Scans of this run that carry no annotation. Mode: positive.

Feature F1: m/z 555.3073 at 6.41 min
-----
95.0865 (53);
98.9846 (178);
109.0284 (47);
155.0117 (999);
239.2384 (100);
313.2343 (44);
313.2734 (309);
314.2777 (57);
337.2101 (41)
-----

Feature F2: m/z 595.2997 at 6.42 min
-----
104.1054 (64);
120.9668 (62);
176.9968 (304);
184.0777 (80);
195.0063 (135);
203.0525 (207);
240.0935 (66);
257.2505 (59);
265.0105 (671);
283.0208 (999);
284.0255 (84);
285.0224 (117);
313.2724 (940);
314.2774 (206);
353.2661 (66);
357.0555 (214);
415.2191 (599);
416.2257 (135);
433.2337 (347);
473.2049 (68);
558.2816 (66);
577.2771 (85)
-----

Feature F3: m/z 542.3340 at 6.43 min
-----
81.0713 (89);
86.0957 (175);
93.0718 (56);
95.0880 (58);
123.1198 (122);
135.1214 (82);
146.9825 (779);
223.0918 (66);
240.0994 (56);
267.1506 (58);
281.1490 (56);
337.2742 (999);
338.2730 (219);
354.0652 (54);
359.2619 (76);
362.1801 (53);
483.1973 (89);
483.2459 (434);
484.2490 (178)
-----

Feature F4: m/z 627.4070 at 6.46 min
-----
159.1207 (48);
177.0150 (45);
315.1647 (208);
316.1630 (64);
331.9584 (42);
333.1744 (999);
334.1787 (190);
351.1862 (523);
352.1877 (80);
542.0075 (89);
623.0300 (50);
624.0361 (517);
625.0317 (180)
-----

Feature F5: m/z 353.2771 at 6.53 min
-----
91.0550 (234);
93.0703 (472);
95.0867 (700);
105.0700 (386);
107.0866 (512);
109.1012 (448);
119.0860 (185);
121.1018 (725);
123.1182 (278);
131.0840 (310);
133.1011 (304);
135.1170 (380);
145.1017 (533);
149.1317 (427);
159.1178 (287);
161.1346 (233);
163.1480 (287);
173.1333 (217);
187.1502 (370);
243.2109 (406);
261.2212 (999);
262.2219 (198)
-----

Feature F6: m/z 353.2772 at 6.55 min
-----
91.0548 (301);
93.0710 (559);
95.0862 (597);
105.0709 (307);
107.0859 (587);
109.1031 (519);
119.0853 (365);
121.1021 (568);
123.1177 (337);
131.0868 (507);
133.1013 (422);
135.1168 (627);
145.1022 (433);
147.1184 (290);
149.1323 (508);
159.1180 (300);
161.1330 (243);
173.1317 (374);
187.1499 (288);
243.2131 (390);
261.2224 (999);
262.2286 (215)
-----

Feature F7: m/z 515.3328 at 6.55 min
-----
93.0701 (111);
95.0860 (150);
107.0852 (156);
109.1016 (155);
119.0855 (121);
121.1015 (257);
123.1176 (104);
131.0854 (122);
133.1012 (116);
135.1176 (227);
145.1017 (122);
147.1178 (135);
149.1331 (209);
159.1172 (141);
161.1330 (106);
163.1486 (114);
173.1328 (172);
187.1483 (115);
243.2107 (292);
261.2211 (999);
262.2245 (191);
335.2565 (207)
-----

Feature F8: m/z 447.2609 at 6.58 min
-----
81.0695 (93);
93.0737 (110);
95.0865 (207);
105.0693 (109);
107.0856 (191);
109.1012 (208);
113.0006 (706);
121.1010 (108);
131.0861 (90);
133.1032 (101);
135.1152 (232);
145.0993 (89);
149.1318 (171);
159.1187 (71);
161.1297 (94);
163.1469 (84);
169.0267 (149);
173.1337 (194);
187.0360 (80);
261.2203 (274);
335.2581 (999);
336.2601 (284)
-----

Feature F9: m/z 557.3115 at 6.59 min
-----
95.0632 (42);
95.0887 (64);
97.1019 (56);
109.1016 (110);
123.1157 (99);
127.0359 (62);
137.1321 (44);
191.0038 (50);
193.0101 (50);
221.2270 (60);
239.2355 (488);
240.2401 (103);
257.2447 (183);
258.2550 (55);
313.2722 (999);
314.2714 (205);
331.2804 (53)
-----

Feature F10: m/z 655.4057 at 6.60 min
-----
109.1015 (48);
221.2278 (42);
239.2361 (549);
240.2411 (106);
257.2454 (118);
313.2720 (999);
314.2744 (232);
331.2829 (98)
-----

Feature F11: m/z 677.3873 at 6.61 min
-----
347.0929 (85);
347.1728 (147);
347.6695 (84);
348.1687 (53);
365.1047 (80);
421.1234 (109);
515.3152 (999);
516.3191 (271);
517.3192 (53);
674.3691 (42)
-----

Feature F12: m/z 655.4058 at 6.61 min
-----
221.2276 (43);
239.2365 (655);
240.2399 (113);
257.2469 (75);
313.2733 (999);
314.2767 (198);
331.2828 (90)
-----

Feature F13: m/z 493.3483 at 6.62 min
-----
79.0576 (58);
95.0836 (114);
97.0334 (51);
97.1028 (52);
109.1003 (63);
137.1304 (59);
155.0096 (157);
221.2181 (118);
236.1558 (59);
239.2047 (57);
239.2378 (724);
240.2423 (128);
257.2483 (129);
312.0337 (45);
313.2722 (999);
314.2733 (274);
325.2802 (75);
331.2805 (45);
367.1742 (51);
491.2171 (50)
-----

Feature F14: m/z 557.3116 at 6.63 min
-----
95.0859 (86);
109.1014 (101);
123.1175 (59);
191.0010 (50);
221.2262 (61);
239.2368 (578);
240.2401 (91);
257.2476 (159);
313.2726 (999);
314.2766 (210)
-----

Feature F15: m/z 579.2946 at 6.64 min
-----
230.9935 (78);
249.0038 (133);
341.0468 (68);
353.2650 (999);
354.2678 (175);
416.3441 (45)
-----

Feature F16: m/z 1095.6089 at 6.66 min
-----
191.0022 (76);
239.2370 (290);
240.2403 (47);
313.2728 (110);
539.2864 (999);
540.2894 (259);
541.2879 (73)
-----

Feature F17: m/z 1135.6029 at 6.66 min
-----
230.9955 (47);
353.2656 (896);
354.2690 (168);
579.2780 (999);
580.2817 (267);
581.2774 (74)
-----

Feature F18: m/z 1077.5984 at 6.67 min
-----
184.0716 (80);
191.0002 (67);
209.0111 (57);
239.2370 (329);
313.2725 (249);
520.3358 (88);
539.2867 (999);
540.2905 (279);
541.2912 (87)
-----

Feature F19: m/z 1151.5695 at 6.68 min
-----
595.2450 (999);
596.2494 (253);
597.2461 (93);
613.2534 (179);
614.2569 (54)
-----

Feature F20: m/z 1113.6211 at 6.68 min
-----
239.2375 (616);
240.2411 (92);
257.2500 (60);
313.2731 (999);
314.2767 (169);
331.2844 (391);
332.2874 (99);
539.2892 (142)
-----

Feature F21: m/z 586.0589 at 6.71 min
-----
107.0820 (51);
153.0798 (60);
186.9628 (66);
285.9490 (90);
341.2781 (51);
393.9793 (85);
455.9314 (56);
455.9909 (91);
476.0338 (62);
496.0089 (76);
557.9187 (52);
558.0193 (999);
559.0213 (105);
586.0531 (290)
-----

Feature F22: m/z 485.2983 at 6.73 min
-----
95.0855 (65);
97.1036 (53);
98.9848 (78);
103.0749 (58);
145.1034 (73);
155.0163 (109);
204.9865 (57);
239.2348 (72);
257.2552 (128);
311.2605 (105);
313.2739 (999);
314.2784 (143)
-----

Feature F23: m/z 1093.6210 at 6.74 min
-----
191.0021 (60);
239.2382 (280);
240.2414 (41);
313.2729 (129);
537.3032 (468);
538.3073 (138);
539.2884 (999);
540.2911 (183);
541.2889 (41)
-----

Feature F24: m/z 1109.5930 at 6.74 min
-----
239.2383 (212);
313.2755 (311);
331.2870 (174);
465.2431 (41);
539.2994 (52);
595.2457 (999);
596.2586 (198);
597.2440 (80);
613.2633 (210)
-----

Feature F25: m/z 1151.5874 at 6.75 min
-----
595.2447 (999);
596.2491 (253);
597.2482 (94);
613.2559 (171);
614.2573 (46)
-----

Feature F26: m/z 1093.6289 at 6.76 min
-----
191.0027 (54);
239.2384 (209);
313.2728 (88);
537.3023 (999);
538.3055 (276);
539.2888 (734);
540.2944 (134)
-----

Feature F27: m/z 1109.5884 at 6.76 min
-----
239.2378 (114);
313.2742 (222);
595.2464 (999);
596.2551 (239);
613.2526 (202);
622.0319 (43)
-----

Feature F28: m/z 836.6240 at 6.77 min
-----
114.0928 (150);
126.1338 (164);
127.0404 (143);
144.1394 (122);
147.1202 (324);
157.0969 (137);
159.1196 (107);
232.2195 (105);
252.1871 (137);
253.1996 (999);
254.1965 (201);
257.1846 (131);
261.2277 (370);
347.2217 (113);
396.3268 (231);
537.3092 (197);
595.2409 (170);
672.4709 (107);
818.5916 (352);
819.6055 (181);
833.4582 (299);
834.4827 (175)
-----

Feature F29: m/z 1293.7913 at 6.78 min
-----
85.0320 (72);
143.0848 (89);
145.0456 (161);
159.1150 (104);
253.1977 (298);
254.1971 (83);
261.2204 (255);
271.1469 (66);
271.2028 (91);
396.3253 (465);
397.3233 (108);
405.2602 (83);
414.3399 (325);
415.3405 (183);
423.2716 (154);
477.1643 (85);
570.2038 (71);
836.5982 (119);
838.6403 (75);
1293.7791 (999)
-----

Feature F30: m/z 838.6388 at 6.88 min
-----
114.0922 (218);
117.0722 (72);
121.0966 (54);
133.1015 (103);
135.1182 (173);
147.1186 (126);
159.1216 (72);
161.1337 (261);
163.1159 (61);
173.1332 (164);
191.0246 (54);
215.1845 (58);
255.2131 (999);
256.2185 (148);
257.2246 (69);
261.2257 (181);
416.3435 (76);
423.2752 (164);
695.4947 (129);
820.6115 (171);
821.6180 (124);
835.4833 (134)
-----

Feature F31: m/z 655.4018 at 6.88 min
-----
97.1015 (40);
109.1040 (88);
123.1173 (45);
137.1317 (44);
145.0494 (65);
163.0610 (42);
239.2379 (848);
240.2431 (120);
255.2144 (43);
257.2495 (121);
313.2733 (999);
314.2778 (261);
331.2841 (128);
347.1730 (81);
416.3505 (197);
417.3553 (49);
622.0298 (77)
-----

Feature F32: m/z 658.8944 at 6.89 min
-----
145.0501 (177);
147.1163 (165);
161.1326 (522);
239.2375 (530);
240.2391 (297);
255.2099 (227);
293.0543 (170);
311.0648 (160);
313.2742 (889);
314.2774 (398);
347.1706 (335);
347.6788 (222);
416.3534 (999);
417.3582 (334);
479.1366 (168);
587.3109 (329);
587.8119 (300);
588.3083 (147);
622.0263 (203);
649.8729 (461);
650.3754 (449);
650.8751 (195)
-----

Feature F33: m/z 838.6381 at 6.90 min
-----
114.0942 (158);
127.1136 (74);
145.1018 (60);
147.1183 (112);
149.1318 (51);
159.1178 (96);
161.1337 (209);
162.1379 (51);
173.1332 (55);
175.1483 (56);
243.2156 (48);
255.2110 (999);
256.2146 (148);
261.2212 (296);
273.2223 (72);
416.3473 (54);
423.2745 (102);
695.4901 (159);
696.4839 (59);
820.6077 (339);
821.6149 (155);
822.6041 (53)
-----

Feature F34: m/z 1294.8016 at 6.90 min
-----
114.0936 (83);
127.0405 (94);
144.1398 (69);
145.0514 (147);
159.1164 (75);
255.2100 (353);
256.2139 (86);
261.2225 (233);
273.2228 (153);
303.2322 (64);
369.2476 (79);
387.2484 (88);
398.3414 (430);
399.3415 (99);
405.2628 (171);
416.3528 (999);
417.3531 (296);
423.2745 (227);
838.6201 (284);
839.6209 (197);
840.6301 (69);
1162.7311 (68)
-----

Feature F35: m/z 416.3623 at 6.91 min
-----
95.0861 (73);
119.0880 (77);
126.1305 (96);
133.1006 (76);
135.1176 (61);
145.1033 (66);
147.1195 (270);
149.1349 (84);
158.9828 (61);
159.1108 (85);
161.1053 (84);
161.1338 (999);
162.1323 (77);
173.1306 (151);
199.1526 (67);
213.1618 (85);
255.2102 (790);
273.2237 (868);
274.2232 (106);
398.3421 (534);
399.3457 (188);
400.3493 (75)
-----

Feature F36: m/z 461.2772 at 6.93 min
-----
93.0718 (162);
95.0871 (277);
98.9845 (259);
107.0832 (113);
109.1014 (146);
119.0870 (108);
121.1004 (81);
127.0181 (245);
131.0862 (90);
133.1049 (121);
135.1175 (128);
145.1031 (71);
147.1156 (105);
149.1354 (78);
155.0110 (228);
161.1356 (55);
175.1469 (55);
183.0452 (179);
201.0525 (155);
261.2238 (168);
335.2575 (999);
336.2609 (217)
-----

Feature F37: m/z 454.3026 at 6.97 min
-----
111.0794 (41);
155.0122 (41);
198.0553 (44);
239.2416 (55);
245.0347 (44);
282.2798 (287);
313.2740 (999);
314.2754 (263);
315.2893 (79)
-----

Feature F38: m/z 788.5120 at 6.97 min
-----
93.0727 (51);
184.0751 (347);
277.1946 (52);
292.1948 (230);
335.1960 (68);
371.1497 (48);
414.3349 (43);
506.1851 (47);
788.5002 (999)
-----

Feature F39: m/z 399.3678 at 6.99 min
-----
115.9658 (149);
117.9621 (52);
125.9916 (42);
133.9713 (103);
135.9751 (50);
150.9588 (43);
243.0857 (40);
296.2952 (999);
297.3008 (133);
373.9635 (51)
-----

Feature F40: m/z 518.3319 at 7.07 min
-----
104.1084 (102);
146.9853 (146);
184.0775 (138);
239.1268 (45);
307.1646 (64);
313.2708 (172);
314.2741 (46);
459.1721 (50);
459.2459 (999);
460.2523 (155);
461.2563 (64)
-----

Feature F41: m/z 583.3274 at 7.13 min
-----
95.0805 (59);
97.1009 (72);
109.1054 (139);
121.1031 (139);
123.1178 (134);
135.1182 (202);
137.1349 (56);
147.1203 (79);
149.1341 (200);
150.1443 (60);
163.1462 (122);
191.1829 (93);
243.9429 (62);
247.2418 (343);
248.2442 (82);
265.2550 (999);
266.2606 (166);
283.2644 (91);
339.2911 (628);
340.2906 (195);
437.1946 (86);
558.0167 (349)
-----

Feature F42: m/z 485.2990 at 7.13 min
-----
149.0001 (69);
155.0101 (116);
313.2737 (999);
314.2742 (112);
419.1813 (82);
437.1934 (98)
-----

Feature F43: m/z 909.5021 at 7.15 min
-----
267.0949 (156);
286.1741 (107);
288.0743 (107);
335.2635 (233);
621.2640 (134);
631.2670 (200);
681.3420 (999);
682.3502 (267);
683.3597 (125);
747.4391 (152);
748.4406 (134)
-----

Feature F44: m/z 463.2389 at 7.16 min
-----
95.0875 (62);
98.9843 (173);
107.0865 (84);
119.0860 (67);
121.1017 (55);
145.1032 (81);
155.0116 (329);
156.0163 (46);
183.0410 (167);
189.0086 (52);
201.0542 (54);
203.0601 (56);
243.0876 (60);
249.0828 (55);
261.2234 (52);
267.0908 (247);
285.1013 (999);
286.1034 (116);
287.1096 (50);
303.1109 (77);
335.1840 (56);
335.2593 (299)
-----

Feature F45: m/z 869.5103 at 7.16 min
-----
95.0529 (47);
129.0591 (48);
135.1181 (57);
145.1020 (50);
161.1354 (49);
193.1224 (394);
211.1351 (412);
261.2196 (82);
267.1605 (104);
285.1696 (210);
286.1763 (54);
335.2585 (999);
336.2615 (252);
337.2682 (66);
429.2122 (186);
527.3765 (54);
528.3742 (48);
545.3826 (549);
546.3861 (135);
547.3911 (48);
689.4263 (127);
690.4232 (97)
-----

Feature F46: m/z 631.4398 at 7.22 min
-----
181.0525 (42);
317.1780 (205);
333.1460 (53);
335.1877 (999);
336.1905 (224);
353.2006 (554);
354.1916 (57)
-----

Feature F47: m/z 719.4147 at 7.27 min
-----
85.0298 (44);
97.0323 (46);
121.1031 (74);
145.1029 (51);
193.1215 (51);
243.0904 (50);
251.1263 (116);
285.1028 (125);
285.1715 (51);
307.2248 (74);
308.2273 (42);
469.2063 (478);
469.2671 (47);
470.2093 (84);
470.2845 (53);
491.2629 (999);
492.2646 (289)
-----

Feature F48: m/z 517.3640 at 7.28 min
-----
95.0864 (330);
105.0711 (176);
107.0884 (173);
109.1040 (309);
119.0878 (221);
121.1013 (263);
123.1157 (143);
133.1021 (227);
135.1177 (190);
147.1169 (363);
149.1344 (203);
157.0968 (138);
161.1326 (211);
163.1526 (151);
175.1497 (191);
179.1802 (123);
193.1217 (311);
211.1339 (258);
245.2279 (748);
263.2399 (999);
267.1601 (161);
337.2746 (713)
-----

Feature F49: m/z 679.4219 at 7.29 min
-----
109.1015 (70);
111.0806 (81);
121.1026 (138);
127.0392 (91);
147.1173 (220);
157.1038 (80);
175.1120 (155);
181.1232 (77);
193.1236 (806);
194.1269 (103);
211.1343 (999);
212.1373 (92);
215.1801 (152);
267.1598 (180);
285.1009 (214);
285.1686 (171);
307.2271 (913);
308.2329 (203);
429.2117 (137);
517.3521 (465);
518.3604 (136);
661.3867 (96)
-----

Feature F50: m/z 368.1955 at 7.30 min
-----
93.0722 (107);
95.0904 (54);
171.0340 (72);
189.0436 (53);
203.0661 (81);
205.0848 (51);
223.0904 (52);
227.0623 (59);
231.0895 (53);
232.9291 (52);
267.0943 (434);
274.9472 (57);
285.1011 (999);
286.1081 (122);
289.1585 (63);
303.1108 (105);
307.1541 (126)
-----

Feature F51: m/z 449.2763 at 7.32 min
-----
93.0713 (44);
95.0863 (98);
107.0876 (44);
109.1011 (70);
113.0015 (355);
121.1026 (49);
123.1169 (50);
133.1038 (75);
161.1326 (59);
169.0286 (231);
187.0355 (46);
263.2391 (76);
337.2733 (999);
338.2807 (199)
-----

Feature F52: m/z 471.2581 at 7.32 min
-----
95.0883 (140);
105.0694 (46);
107.0857 (40);
109.1021 (196);
119.0872 (42);
123.1179 (108);
133.1042 (42);
134.9832 (381);
147.1202 (75);
149.1330 (57);
161.1333 (70);
181.1580 (42);
204.9837 (76);
209.0197 (185);
263.2368 (82);
337.2047 (46);
337.2739 (999);
338.2312 (47);
338.2767 (276);
359.2573 (116)
-----

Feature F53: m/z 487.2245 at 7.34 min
-----
150.9481 (179);
168.9582 (143);
172.9590 (51);
186.9685 (153);
190.9621 (85);
204.9811 (999);
206.9777 (72);
210.9726 (61);
224.9767 (87);
228.9768 (85);
242.9962 (325);
246.9917 (80);
261.0087 (73);
319.1956 (141);
337.2040 (487);
338.2066 (102);
401.1666 (51);
419.1781 (47);
431.1746 (61);
455.1858 (95);
469.2043 (64);
473.2011 (329)
-----

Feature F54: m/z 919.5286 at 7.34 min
-----
134.9819 (179);
337.2722 (224);
338.2758 (65);
359.2561 (49);
471.2472 (999);
472.2515 (188);
473.2533 (48)
-----

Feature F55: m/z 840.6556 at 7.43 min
-----
99.0824 (166);
124.1084 (285);
140.1373 (170);
145.0985 (181);
159.1219 (233);
161.1328 (353);
163.0368 (206);
199.1491 (204);
229.1974 (225);
255.2107 (999);
256.2120 (277);
269.1808 (214);
275.2011 (214);
697.5045 (340);
745.9080 (172);
822.6224 (231)
-----

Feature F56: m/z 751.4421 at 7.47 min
-----
85.0263 (71);
123.1182 (87);
184.0775 (75);
200.1396 (76);
207.1404 (72);
211.1164 (64);
283.1535 (431);
284.1506 (132);
291.1990 (92);
307.2259 (118);
309.2238 (68);
311.2541 (67);
351.1251 (69);
361.2329 (79);
473.1920 (68);
491.2627 (999);
492.2606 (267);
493.2640 (107);
501.1774 (71);
501.2315 (603);
502.2318 (141);
589.3856 (86)
-----

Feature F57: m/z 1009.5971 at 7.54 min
-----
493.2245 (999);
525.9233 (525);
668.4819 (537);
681.3632 (778)
-----

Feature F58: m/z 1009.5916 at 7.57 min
-----
628.2639 (381);
681.3423 (999);
1007.5477 (509)
-----

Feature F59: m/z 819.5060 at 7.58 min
-----
127.0414 (170);
147.1192 (183);
159.1247 (222);
246.1868 (209);
255.2122 (378);
256.2236 (156);
264.2518 (135);
273.2192 (153);
333.2106 (128);
349.2355 (156);
351.1712 (141);
459.0245 (130);
463.1374 (145);
491.2598 (347);
569.2913 (292);
598.4501 (178);
737.3799 (130);
798.6301 (231);
816.5333 (342);
816.6293 (787);
817.4889 (591);
817.6376 (999)
-----

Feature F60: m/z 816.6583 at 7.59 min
-----
97.0252 (326);
109.1039 (408);
160.1205 (283);
161.1334 (308);
184.0670 (312);
187.1023 (340);
201.1252 (301);
255.2176 (315);
308.2271 (351);
335.2614 (519);
336.2559 (376);
351.2260 (351);
467.1636 (326);
489.3096 (283);
491.2589 (999);
523.2563 (416);
535.2877 (290);
553.5276 (337);
569.2942 (516);
640.4675 (308);
798.6170 (423);
799.6309 (337)
-----

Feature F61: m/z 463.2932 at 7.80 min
-----
95.0860 (80);
98.9849 (140);
109.1017 (114);
127.0171 (111);
133.1021 (59);
147.1177 (41);
155.0123 (162);
161.1334 (40);
183.0431 (119);
263.2384 (103);
337.2743 (999);
338.2776 (235)
-----

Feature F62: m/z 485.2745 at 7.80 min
-----
95.0883 (107);
105.0720 (86);
109.0986 (64);
121.1046 (44);
147.1198 (43);
148.9992 (999);
154.9403 (46);
163.1459 (46);
218.9939 (50);
223.0363 (136);
257.0080 (64);
263.2368 (115);
337.2078 (96);
337.2758 (963);
338.2761 (226);
359.2527 (111)
-----

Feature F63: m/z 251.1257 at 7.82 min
-----
105.0710 (66);
118.9221 (161);
136.9324 (307);
154.9421 (208);
164.9669 (129);
172.9554 (304);
174.9683 (58);
182.9570 (49);
190.9645 (999);
192.9594 (75);
194.9547 (73);
195.9661 (53);
216.9823 (72);
219.0002 (262);
228.9778 (53);
246.9940 (70)
-----

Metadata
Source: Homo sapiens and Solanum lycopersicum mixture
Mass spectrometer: maXis
Preparation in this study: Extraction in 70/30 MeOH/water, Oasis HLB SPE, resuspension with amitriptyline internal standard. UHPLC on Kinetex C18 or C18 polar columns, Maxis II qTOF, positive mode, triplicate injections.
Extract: 70/30 methanol/water, SPE Oasis HLB
Material: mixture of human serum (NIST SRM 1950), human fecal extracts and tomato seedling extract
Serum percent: 0
Project: Gradient benchmark dataset for ordination methods (q-TOF data only)
